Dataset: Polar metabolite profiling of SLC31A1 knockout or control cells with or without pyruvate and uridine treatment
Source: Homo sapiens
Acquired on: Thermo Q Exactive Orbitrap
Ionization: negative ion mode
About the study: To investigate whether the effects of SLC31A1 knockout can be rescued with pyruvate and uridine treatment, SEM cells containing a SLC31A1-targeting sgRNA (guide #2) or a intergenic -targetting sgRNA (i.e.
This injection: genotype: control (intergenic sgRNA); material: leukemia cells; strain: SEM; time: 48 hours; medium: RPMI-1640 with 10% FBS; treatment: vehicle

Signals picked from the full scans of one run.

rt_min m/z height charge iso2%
4.86 260.987 2.4e7 - -
4.86 232.974 1.7e7 - -
4.86 307.004 3.6e6 - -
4.86 262.988 3.4e6 - -
4.86 140.990 2.0e6 - -
4.86 168.046 1.8e6 - -
4.88 301.012 7.0e6 - -
4.88 153.997 3.8e8 1 -
4.88 308.981 5.0e7 1 -
4.88 257.970 1.9e7 - -
4.88 794.940 9.4e6 1 -
4.88 106.996 6.2e6 - -
4.88 185.969 5.0e6 - -
4.88 87.996 4.4e6 - -
4.88 197.481 3.0e6 - -
4.88 152.984 2.4e6 - -
4.88 234.970 2.0e6 - -
4.88 88.107 1.8e6 - -
4.90 394.966 2.3e9 - -
4.90 306.949 2.8e6 - -
4.90 395.914 2.4e6 - -
4.91 169.992 1.0e8 - -
4.91 201.992 6.8e6 - -
4.91 232.993 4.8e6 - -
4.91 241.974 1.7e6 - -
4.93 398.958 5.5e6 - -
4.93 307.989 7.1e7 - -
4.93 98.743 4.9e6 - -
4.93 277.995 4.4e6 - -
4.93 201.021 3.5e6 - -
4.93 139.985 3.3e6 - -
4.93 152.985 1.8e6 - -
4.93 302.015 1.6e6 - -
4.96 394.939 1.8e7 - -
4.96 275.972 5.4e6 - -
4.96 154.996 3.8e6 - -
4.96 124.987 2.9e6 - -
4.96 258.027 2.2e6 - -
4.96 244.008 1.6e6 - -
4.98 306.986 5.8e8 - -
4.98 395.968 3.9e8 - -
4.98 396.961 2.0e8 - -
4.98 276.988 3.3e7 - -
4.98 153.993 1.0e7 - -
4.98 230.982 9.3e6 - -
4.98 123.999 8.8e6 - -
4.98 245.982 8.2e6 - -
4.98 277.975 5.2e6 - -
4.98 258.096 4.6e6 - -
4.98 138.992 3.0e6 - -
5.01 790.943 3.5e8 - -
5.01 792.941 7.8e7 - -
5.01 87.885 1.7e7 - -
5.01 162.002 6.6e6 - -
5.01 257.868 4.7e6 - -
5.01 87.884 4.5e6 - -
5.01 258.999 2.7e6 - -
5.01 243.985 2.0e6 - -
5.02 257.938 2.4e6 - -
5.02 394.882 2.2e6 - -
5.03 260.992 3.3e7 - -
5.03 155.993 1.7e7 - -
5.03 175.486 2.4e6 - -
5.03 310.977 2.1e6 - -
5.03 201.002 1.8e6 - -
5.05 257.960 1.1e7 - -
5.05 394.924 1.0e7 - -
5.05 258.010 8.2e6 - -
5.05 110.991 3.3e7 - -
5.05 351.979 2.0e7 - -
5.05 199.983 6.9e6 - -
5.05 235.978 1.7e6 - -
5.07 257.954 8.7e6 - -
5.08 153.993 9.4e6 - -
5.08 257.875 5.7e6 - -
5.08 106.996 5.2e6 - -
5.08 394.763 3.1e6 - -
5.08 234.985 2.0e6 - -
5.10 138.020 3.4e7 - -
5.10 258.092 5.6e6 - -
5.10 758.971 4.8e6 - -
5.10 156.996 1.6e6 - -
5.12 258.026 1.6e6 - -
5.13 198.015 4.8e6 - -
5.13 154.996 3.5e6 - -
5.13 174.002 2.6e6 - -
5.13 140.990 1.5e6 - -
5.15 228.013 2.3e7 1 5
5.15 152.984 1.7e6 - -
5.17 275.013 1.5e7 1 -
5.17 245.015 2.8e6 - -
5.18 362.993 1.2e7 1 -
5.18 269.039 7.4e6 1 -
5.18 258.087 2.7e6 - -
5.23 80.965 3.0e6 - -
5.25 258.010 3.3e6 - -
5.28 130.087 4.0e6 - -
5.30 272.002 5.9e6 - -
5.30 94.981 2.5e6 - -
5.30 277.990 1.5e6 - -
5.33 153.993 3.8e6 - -
5.33 135.056 1.6e6 - -
5.35 258.095 1.8e6 - -
5.40 106.996 2.6e6 - -
5.42 258.004 2.2e6 - -
5.44 395.036 1.9e6 - -
5.47 257.970 5.9e6 - -
5.47 153.993 4.5e6 - -
5.49 394.896 1.9e6 - -
5.50 306.967 1.6e6 - -
5.55 153.992 3.8e6 - -
5.55 135.986 2.8e6 - -
5.57 124.994 3.3e6 - -
5.57 151.981 3.0e6 - -
5.59 395.020 4.4e6 - -
5.59 395.008 3.5e6 - -
5.60 258.000 1.9e6 - -
5.67 140.982 4.3e6 - -
5.69 129.019 5.9e6 - -
5.69 177.041 3.0e6 - -
5.69 137.105 1.6e6 - -
5.69 141.019 1.5e6 - -
5.74 153.993 3.1e6 - -
5.77 233.030 2.8e6 - -
5.77 191.020 2.0e6 - -
5.77 258.092 1.6e6 - -
5.79 394.924 3.5e6 - -
5.79 129.019 7.7e6 1 -
5.79 111.009 2.5e6 - -
5.79 112.988 2.4e6 - -
5.81 258.010 1.8e6 - -
5.82 153.993 2.6e6 - -
5.82 154.985 2.4e6 - -
5.82 394.757 2.1e6 - -
5.84 89.024 1.1e7 - -
5.84 151.981 2.5e6 - -
5.92 142.999 3.3e6 - -
5.94 122.991 1.1e7 - -
5.94 99.009 3.4e6 - -
6.01 173.009 4.5e6 - -
6.01 123.999 2.6e6 - -
6.04 153.993 1.8e6 - -
6.14 153.992 2.0e6 - -
6.16 427.941 1.8e6 - -
6.23 395.171 1.7e6 - -
6.30 394.897 1.6e6 - -
6.38 153.992 1.8e6 - -
6.40 395.036 1.6e6 - -
6.43 151.981 2.4e6 - -
6.43 394.759 1.9e6 - -
6.46 87.885 3.9e6 - -
6.46 394.987 2.7e6 - -
6.48 398.958 1.9e6 1 -
6.50 395.948 2.2e6 - -
6.53 394.896 1.9e6 - -
6.53 257.970 1.5e6 - -
6.87 586.993 3.3e6 1 13
6.88 75.009 1.3e7 - -
6.88 89.024 1.0e7 - -
6.88 391.033 3.8e6 1 4
6.88 99.009 1.6e6 - -
6.88 319.048 1.5e6 1 -
6.90 364.992 3.5e7 - -
6.90 366.987 3.0e6 1 -
6.90 128.035 1.7e7 1 -
6.90 333.019 1.5e6 1 15
6.93 119.035 1.1e7 - -
6.93 138.020 1.0e7 - -
6.93 116.072 1.6e6 - -
6.95 173.009 6.1e6 1 -
6.95 172.025 5.4e6 1 -
6.97 365.995 5.0e6 - -
7.00 191.020 1.9e7 1 1
7.00 129.019 1.4e7 - -
7.00 75.009 1.3e7 1 -
7.00 383.047 3.6e6 1 5
7.00 115.004 3.3e6 1 -
7.00 99.009 1.9e6 1 -
7.03 181.992 3.4e6 - -
7.03 138.002 2.4e6 - -
7.05 114.056 5.4e6 1 -
7.05 274.000 2.8e6 - -
7.08 105.019 8.8e6 - -
7.13 262.065 3.3e6 - -
7.13 94.981 1.9e6 - -
7.15 171.030 6.5e6 - -
7.17 261.062 2.9e7 - -
7.17 367.007 1.7e6 - -
7.20 257.982 1.4e7 - -
7.20 147.030 2.1e6 - -
7.20 305.033 2.0e6 - -
7.20 259.985 1.8e6 - -
7.20 229.987 1.5e6 1 -
7.22 105.019 3.2e7 1 1
7.27 375.075 1.6e6 1 -
7.27 180.067 1.5e6 1 -
7.30 219.032 5.4e6 - -
7.35 257.031 1.5e6 - -
7.45 147.030 2.5e6 - -
7.45 365.993 2.5e6 1 4
7.49 323.063 2.9e6 - -
7.52 94.981 4.1e6 - -
7.57 88.004 2.4e6 - -
7.62 363.038 2.1e6 1 -
7.65 103.004 1.2e7 - -
7.65 130.015 9.1e6 1 -
7.65 88.004 3.2e6 - -
7.65 131.035 2.9e6 1 -
7.65 277.038 1.7e6 1 -
7.73 103.004 2.6e7 - -
7.73 173.009 7.5e6 - -
7.73 355.052 1.6e6 - -
7.77 335.043 4.4e7 1 3
7.77 394.966 2.8e7 - -
7.77 334.047 1.1e7 - -
7.77 257.982 5.9e6 1 10
7.77 306.986 3.6e6 1 -
7.77 367.070 2.4e6 1 4
7.77 396.961 2.2e6 1 -
7.82 369.014 1.5e6 1 -
7.85 163.025 2.5e8 1 1
7.85 103.004 6.8e7 1 1
7.85 195.051 1.1e7 1 -
7.85 327.057 1.0e7 1 4
7.85 337.059 7.0e6 1 -
7.85 336.062 1.9e6 - -
7.85 349.040 1.8e6 - -
7.87 307.048 2.9e7 1 2
7.87 306.052 7.8e6 - -
7.87 339.075 2.0e6 - -
7.87 341.019 1.9e6 1 -
7.89 309.064 8.4e6 1 -
7.89 308.067 2.1e6 - -
7.89 329.073 1.8e6 1 -
7.90 165.040 8.6e7 1 1
7.90 135.024 3.2e6 - -
7.90 299.062 2.5e6 1 -
7.90 135.071 1.9e6 - -
7.90 163.018 1.5e6 - -
7.90 320.998 1.5e6 - -
7.92 279.053 4.0e7 1 2
7.92 278.057 9.5e6 - -
7.92 75.009 6.2e6 - -
7.92 89.024 2.7e6 - -
7.92 226.997 2.6e6 1 -
7.92 271.067 1.8e6 - -
7.92 177.041 1.7e6 - -
7.95 135.030 5.5e8 1 1
7.95 117.019 2.7e6 - -
7.97 309.047 9.7e6 1 -
7.97 281.051 8.9e6 1 3
7.97 87.009 3.7e6 - -
7.97 245.043 3.1e6 1 -
7.97 311.062 1.5e6 1 -
8.00 145.007 2.1e6 - -
8.02 71.014 4.2e6 - -
8.02 208.986 1.8e6 - -
8.05 129.019 1.5e7 1 -
8.05 99.009 3.3e6 - -
8.05 383.047 1.6e6 1 3
8.07 291.036 1.0e7 1 -
8.07 145.014 8.5e8 1 1
8.07 191.020 2.3e7 1 1
8.07 115.004 2.1e7 1 -
8.07 180.991 7.4e6 - -
8.07 87.009 7.2e6 1 -
8.07 142.999 4.8e6 1 27
8.07 182.988 2.9e6 - -
8.07 144.007 2.2e6 - -
8.10 190.036 1.9e7 - -
8.10 337.042 7.8e6 1 4
8.10 96.970 6.3e6 - -
8.10 363.038 3.4e6 - -
8.10 289.038 2.4e6 1 -
8.10 98.967 2.3e6 - -
8.10 391.033 2.3e6 1 -
8.10 365.054 1.6e6 1 -
8.12 88.040 2.0e6 - -
8.12 179.056 1.7e6 - -
8.15 136.034 5.0e6 - -
8.15 174.041 2.3e6 - -
8.15 145.061 2.0e6 - -
8.17 138.020 5.9e6 - -
8.17 139.985 1.6e6 - -
8.22 161.009 1.9e6 - -
8.27 169.014 2.5e6 1 -
8.27 151.004 1.5e6 1 -
8.30 231.051 3.0e6 1 -
8.32 96.970 4.3e6 - -
8.40 89.024 1.7e6 - -
8.42 394.967 7.6e7 1 11
8.42 306.986 9.9e6 1 8
8.42 257.982 9.6e6 1 16
8.42 309.064 6.8e6 1 -
8.42 337.059 2.9e6 - -
8.42 308.068 1.8e6 - -
8.42 391.089 1.9e6 - -
8.47 311.062 3.4e6 1 3
8.49 339.075 1.8e7 1 2
8.50 165.041 1.6e8 1 1
8.50 338.078 4.5e6 - -
8.50 335.063 2.9e6 - -
8.55 130.051 2.8e6 - -
8.57 265.057 2.8e6 - -
8.65 245.030 3.1e6 1 1
8.65 365.054 2.0e6 1 -
8.65 119.035 1.7e6 - -
8.65 171.007 1.5e6 - -
8.67 94.981 4.6e6 - -
8.67 101.024 2.3e6 - -
8.70 349.059 4.9e6 1 -
8.70 339.058 3.4e6 1 -
8.70 341.073 2.4e6 - -
8.70 375.038 2.0e6 - -
8.72 71.014 1.8e6 - -
8.74 124.007 1.5e7 - -
8.74 87.009 1.2e7 - -
8.77 300.040 4.7e6 1 7
8.82 177.029 2.9e7 - -
8.82 175.085 7.5e6 1 -
8.82 175.011 3.0e6 - -
8.84 175.017 1.9e7 - -
8.84 359.043 1.1e7 1 5
8.84 352.061 8.1e6 - -
8.84 174.963 6.7e6 1 -
8.84 175.014 6.1e6 - -
8.84 174.017 4.7e6 - -
8.84 175.037 3.4e6 - -
8.84 71.014 2.8e6 - -
8.84 116.007 2.4e6 - -
8.84 175.009 2.4e6 - -
8.86 358.047 2.8e6 - -
8.87 113.024 4.4e6 - -
8.87 112.988 2.5e6 - -
8.87 86.001 1.9e6 - -
8.89 346.057 6.4e6 - -
8.89 522.088 5.5e6 1 4
8.89 175.025 2.4e9 1 -
8.89 351.057 6.2e7 - -
8.89 115.004 5.5e7 - -
8.89 87.009 1.6e7 - -
8.89 353.062 2.0e6 - -
8.92 127.004 7.5e6 - -
8.92 99.009 3.2e6 - -
8.92 142.999 2.7e6 - -
8.92 178.032 2.2e6 - -
8.94 373.040 3.8e6 - -
8.97 175.031 1.3e7 - -
8.99 331.072 5.5e6 - -
8.99 145.062 5.2e6 - -
8.99 85.029 2.0e6 - -
9.02 174.964 5.5e6 - -
9.02 175.089 3.7e6 - -
9.06 131.046 2.5e6 - -
9.06 391.089 2.3e6 1 -
9.06 195.051 2.2e6 - -
9.14 394.966 1.2e7 1 8
9.14 306.986 2.1e6 - -
9.16 367.053 1.1e7 1 -
9.16 385.063 3.7e6 - -
9.16 247.046 1.8e6 - -
9.19 277.944 4.0e6 - -
9.19 375.038 2.0e6 1 5
9.29 175.017 3.7e6 - -
9.29 321.047 1.7e6 1 -
9.31 323.063 2.5e6 1 -
9.31 305.052 2.4e6 - -
9.34 277.057 8.9e6 1 -
9.34 409.099 4.1e6 - -
9.36 335.062 2.1e6 - -
9.39 146.046 7.3e7 1 -
9.39 128.035 1.1e7 1 -
9.39 94.981 5.1e6 - -
9.39 135.030 3.7e6 - -
9.43 435.079 1.0e7 1 5
9.43 174.041 6.4e6 - -
9.43 75.009 2.4e6 - -
9.46 214.049 1.7e6 - -
9.53 96.970 6.5e6 - -
9.53 182.059 6.3e6 1 -
9.53 244.059 4.2e6 1 2
9.56 168.043 1.7e6 - -
9.56 132.030 1.6e6 - -
9.58 75.009 1.3e7 1 -
9.60 503.055 2.2e7 1 10
9.60 304.061 1.1e7 1 4
9.60 506.058 1.8e6 - -
9.71 171.007 5.6e6 1 -
9.75 87.009 1.1e7 - -
9.80 89.024 2.0e6 - -
9.82 339.058 1.7e6 1 -
9.83 87.009 1.4e7 1 -
9.83 409.044 6.5e6 1 4
9.83 401.058 6.4e6 1 4
9.83 419.069 4.9e6 1 4
9.83 99.009 4.3e6 - -
9.83 383.047 4.3e6 1 -
9.83 391.033 2.6e6 1 3
9.83 85.029 2.6e6 1 -
9.83 408.048 1.8e6 - -
